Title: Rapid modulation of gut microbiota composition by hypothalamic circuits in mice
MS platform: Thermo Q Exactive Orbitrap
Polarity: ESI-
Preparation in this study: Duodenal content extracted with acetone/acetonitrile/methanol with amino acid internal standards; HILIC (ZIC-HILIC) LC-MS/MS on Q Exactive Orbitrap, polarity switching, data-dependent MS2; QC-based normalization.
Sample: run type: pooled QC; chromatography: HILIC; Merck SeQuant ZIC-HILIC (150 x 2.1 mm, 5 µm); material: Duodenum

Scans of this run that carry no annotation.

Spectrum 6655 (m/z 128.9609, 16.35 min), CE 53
84.9437 100
93.8980 34
100.8646 32
114.7975 27

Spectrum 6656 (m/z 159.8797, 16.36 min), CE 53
58.0742 20
61.9883 100
141.8694 50
159.8803 26

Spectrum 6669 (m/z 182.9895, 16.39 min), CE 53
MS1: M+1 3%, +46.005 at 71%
68.9958 100
112.9871 23

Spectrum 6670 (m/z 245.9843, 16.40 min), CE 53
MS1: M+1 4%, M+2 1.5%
61.9883 100

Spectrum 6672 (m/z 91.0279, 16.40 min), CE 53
54.7211 76
56.3581 89
61.7925 75
63.3907 96
69.1683 100

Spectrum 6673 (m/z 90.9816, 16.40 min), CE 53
50.8160 80
57.6171 92
69.5750 100

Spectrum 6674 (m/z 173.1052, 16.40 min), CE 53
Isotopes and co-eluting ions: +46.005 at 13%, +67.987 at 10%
68.0679 22
93.9558 21
99.8660 23
108.9452 21
131.0840 100
154.9490 47

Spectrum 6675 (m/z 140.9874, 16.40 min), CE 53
52.9957 71
69.9865 80
85.0710 72
87.0975 79
91.9922 100

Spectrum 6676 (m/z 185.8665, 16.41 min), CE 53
61.9884 93
91.9907 100
94.9179 45
174.0442 52

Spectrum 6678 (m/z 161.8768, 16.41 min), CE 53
51.7514 60
58.4365 50
68.3192 59
72.6515 63
72.8679 56
84.5339 62
91.9901 100
95.4437 61
99.5989 87
143.8674 60

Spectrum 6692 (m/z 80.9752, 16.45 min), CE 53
56.0029 100
68.6777 96
72.1366 91
76.4436 100

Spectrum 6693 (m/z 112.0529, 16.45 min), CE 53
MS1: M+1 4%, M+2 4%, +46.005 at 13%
52.7945 7
53.1237 7
67.4814 8
67.5282 8
68.5337 8
75.9860 9
91.9901 11
112.0532 100

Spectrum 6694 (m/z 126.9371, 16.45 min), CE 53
67.0808 13
82.9466 100
86.0840 11
100.0250 13

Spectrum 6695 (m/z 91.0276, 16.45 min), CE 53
51.9579 76
57.2612 100
76.4873 74

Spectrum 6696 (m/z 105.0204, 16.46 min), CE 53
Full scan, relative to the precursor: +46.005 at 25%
54.4393 13
58.3564 13
58.8179 14
59.0138 100
62.5092 14
70.8922 14
84.5982 15

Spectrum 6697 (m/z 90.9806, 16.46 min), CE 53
53.7011 90
74.1443 100

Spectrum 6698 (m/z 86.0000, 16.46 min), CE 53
52.7805 23
62.0379 25
65.8153 27
71.6325 25
80.3101 27
86.0002 100

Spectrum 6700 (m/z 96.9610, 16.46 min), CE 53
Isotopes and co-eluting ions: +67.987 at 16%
78.9594 49
79.9578 38
87.8920 5
96.9611 100

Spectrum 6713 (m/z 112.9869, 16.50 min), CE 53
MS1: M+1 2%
68.9958 100

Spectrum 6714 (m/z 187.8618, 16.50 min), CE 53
61.9883 100
84.8852 41
91.9919 64
96.0945 41
145.1674 45
148.0777 36

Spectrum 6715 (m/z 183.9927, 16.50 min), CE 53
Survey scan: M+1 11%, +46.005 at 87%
57.0137 9
63.9910 9
68.9958 100
69.9994 51
112.9875 10
113.9907 32

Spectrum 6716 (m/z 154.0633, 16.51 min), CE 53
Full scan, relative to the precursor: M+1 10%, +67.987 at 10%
67.0305 32
91.9892 55
93.0468 100
154.0637 88

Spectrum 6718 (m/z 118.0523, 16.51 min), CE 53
60.0704 78
68.9485 67
74.0253 100
91.9928 99

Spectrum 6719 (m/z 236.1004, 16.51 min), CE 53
57.9686 4
61.9884 100

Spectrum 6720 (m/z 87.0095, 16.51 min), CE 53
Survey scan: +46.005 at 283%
53.4237 84
54.3893 82
55.2365 94
59.3444 97
60.6331 94
61.2311 100
80.1994 99

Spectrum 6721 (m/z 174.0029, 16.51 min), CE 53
55.0842 8
61.9883 100
132.0872 15
140.9745 10
152.0944 10

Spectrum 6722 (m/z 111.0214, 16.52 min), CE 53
54.2667 37
74.2352 39
78.9597 55
111.0212 100

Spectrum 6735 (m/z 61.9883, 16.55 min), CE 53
61.9884 100

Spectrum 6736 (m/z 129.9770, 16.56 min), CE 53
61.9883 100
67.3733 4
75.0663 4
91.9891 7
100.3220 4
110.8292 4

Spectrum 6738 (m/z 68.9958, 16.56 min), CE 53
63.4916 88
65.1344 100

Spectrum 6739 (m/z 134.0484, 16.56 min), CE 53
91.9921 21
92.0265 21
107.0380 25
107.1005 18
134.0488 100

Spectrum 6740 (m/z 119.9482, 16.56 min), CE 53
61.9883 100
62.0436 10
91.9904 12
102.8624 13

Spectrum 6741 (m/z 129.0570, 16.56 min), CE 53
60.9300 39
76.0205 32
84.9436 100
91.9893 41

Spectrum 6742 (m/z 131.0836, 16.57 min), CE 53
56.9327 87
69.0342 88
81.9554 100
111.1209 98

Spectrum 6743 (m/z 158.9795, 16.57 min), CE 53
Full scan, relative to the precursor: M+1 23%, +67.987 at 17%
91.9912 100
102.9899 95
113.0537 53
156.9494 63

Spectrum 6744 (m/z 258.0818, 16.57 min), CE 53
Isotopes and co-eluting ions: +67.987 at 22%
58.0317 16
61.9883 100
66.8909 21
80.0526 20
91.9899 38
106.1439 23
162.8515 22

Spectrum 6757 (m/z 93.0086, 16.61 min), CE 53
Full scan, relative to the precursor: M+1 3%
56.5238 84
56.6882 100
93.0108 99

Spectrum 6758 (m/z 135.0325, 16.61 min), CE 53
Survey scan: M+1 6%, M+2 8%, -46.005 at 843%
65.0146 33
66.0098 12
89.0252 27
91.9908 14
92.0262 100
135.0326 77

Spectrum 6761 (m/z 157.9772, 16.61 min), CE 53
61.9883 100
91.9911 45
112.0527 16
143.1363 12

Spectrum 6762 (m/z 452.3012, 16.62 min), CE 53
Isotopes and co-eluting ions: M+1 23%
67.9094 68
91.9887 100
351.9126 90
391.2262 83

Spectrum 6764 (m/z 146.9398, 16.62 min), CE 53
61.9883 100

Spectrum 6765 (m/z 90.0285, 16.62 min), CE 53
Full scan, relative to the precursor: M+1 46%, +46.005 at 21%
54.3379 52
56.5303 52
58.1683 48
90.0283 100

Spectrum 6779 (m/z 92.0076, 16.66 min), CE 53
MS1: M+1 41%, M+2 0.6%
54.6930 97
58.9823 93
76.1173 100

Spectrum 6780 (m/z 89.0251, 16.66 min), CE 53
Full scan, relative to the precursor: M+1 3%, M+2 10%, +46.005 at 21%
66.9367 2
70.0582 2
71.0141 5
87.0094 3
89.0252 100

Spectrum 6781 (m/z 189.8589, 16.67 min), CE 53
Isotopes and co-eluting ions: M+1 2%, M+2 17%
61.9884 100
143.8663 62
161.8770 41
189.8591 5

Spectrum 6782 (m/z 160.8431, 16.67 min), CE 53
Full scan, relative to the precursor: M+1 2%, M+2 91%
67.7947 5
74.5602 5
103.5392 4
106.0203 5
116.1686 6
160.8436 100

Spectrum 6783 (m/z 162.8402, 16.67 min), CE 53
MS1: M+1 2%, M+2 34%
61.9885 9
86.0394 5
91.9884 6
91.9937 8
124.9864 6
135.0669 6
137.0081 5
162.8406 100

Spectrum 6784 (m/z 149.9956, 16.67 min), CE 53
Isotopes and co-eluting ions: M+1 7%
51.0722 52
77.9855 55
91.9901 100
96.0044 54
97.0353 63

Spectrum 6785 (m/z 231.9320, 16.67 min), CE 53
61.9885 35
93.1006 17
99.9268 100
127.0044 18
136.1681 16

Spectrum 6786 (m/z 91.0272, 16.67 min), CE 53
59.2798 100

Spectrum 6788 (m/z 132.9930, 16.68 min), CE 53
68.9958 100
71.0141 26
87.9677 18
91.9928 24
115.0053 48
129.0603 20

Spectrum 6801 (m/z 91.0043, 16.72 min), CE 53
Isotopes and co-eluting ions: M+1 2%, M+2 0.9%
51.1934 67
55.8999 63
59.4290 75
60.7093 72
61.4886 71
69.9355 73
71.7371 76
73.9046 72
74.3545 78
82.6679 100

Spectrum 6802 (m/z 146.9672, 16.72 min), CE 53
61.9883 100

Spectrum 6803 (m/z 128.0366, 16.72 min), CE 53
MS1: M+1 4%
82.0307 10
91.9916 18
107.3468 8
128.0367 100

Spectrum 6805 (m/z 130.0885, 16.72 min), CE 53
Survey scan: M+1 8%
61.9883 100
73.7111 5
88.0410 6
130.0891 13

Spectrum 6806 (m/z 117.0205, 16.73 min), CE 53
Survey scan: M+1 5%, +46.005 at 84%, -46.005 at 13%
65.5548 11
67.1236 13
73.0297 100
81.8172 12
99.9267 14
107.7514 13
117.0213 28

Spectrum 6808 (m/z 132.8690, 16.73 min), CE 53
68.9959 43
71.0138 11
91.9894 12
115.0051 15
132.8693 100

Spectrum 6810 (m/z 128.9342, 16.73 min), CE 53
52.0074 29
72.0376 45
74.1076 36
84.9440 100

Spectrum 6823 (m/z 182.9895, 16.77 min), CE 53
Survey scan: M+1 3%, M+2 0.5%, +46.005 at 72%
68.9958 100
112.9870 23

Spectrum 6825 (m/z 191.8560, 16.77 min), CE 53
61.0741 7
61.9884 100
91.9896 13
145.8641 37
157.9032 7
163.8746 27

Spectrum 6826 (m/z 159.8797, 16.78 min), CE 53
61.9883 100
84.0807 22
91.9892 24
93.0392 18
126.9140 20
141.8695 68
159.8798 37

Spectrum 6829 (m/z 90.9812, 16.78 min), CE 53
59.1153 82
60.3086 96
60.9411 97
72.3302 100

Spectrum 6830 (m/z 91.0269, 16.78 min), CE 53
54.2804 96
59.4176 100

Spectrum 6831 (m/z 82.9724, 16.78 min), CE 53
51.1393 93
51.8774 95
55.3911 100

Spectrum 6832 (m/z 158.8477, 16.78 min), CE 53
58.2766 48
80.9272 44
82.3865 48
85.3509 46
91.9921 58
116.3938 54
158.8480 100

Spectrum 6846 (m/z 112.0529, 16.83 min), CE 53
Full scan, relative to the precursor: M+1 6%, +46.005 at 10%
67.7736 6
77.8510 6
112.0531 100

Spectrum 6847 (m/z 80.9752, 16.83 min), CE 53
76.2057 100

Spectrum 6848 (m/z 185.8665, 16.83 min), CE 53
61.9883 100
91.9920 39
139.8741 65
157.8848 63

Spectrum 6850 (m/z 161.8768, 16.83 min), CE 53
62.6679 59
83.2769 50
86.7064 56
91.9931 79
109.3877 54
143.8666 100

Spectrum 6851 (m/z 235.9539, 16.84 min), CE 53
61.9883 100
91.9916 9
103.1346 6
146.8176 8

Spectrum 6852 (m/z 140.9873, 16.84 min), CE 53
53.5722 76
56.7803 70
61.6624 76
66.1062 84
75.4240 93
87.8053 83
91.7517 82
95.9752 99
130.6802 100
133.0282 96

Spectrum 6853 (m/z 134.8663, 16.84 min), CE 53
65.0146 52
66.0099 22
89.0253 27
91.9899 12
92.0261 93
119.0901 12
125.9815 14
134.8668 100

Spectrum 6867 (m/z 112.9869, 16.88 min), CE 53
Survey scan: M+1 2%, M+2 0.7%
68.9959 100

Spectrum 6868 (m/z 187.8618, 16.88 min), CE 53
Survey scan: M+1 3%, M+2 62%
61.9883 100
141.8694 62
159.8801 34
187.8620 5
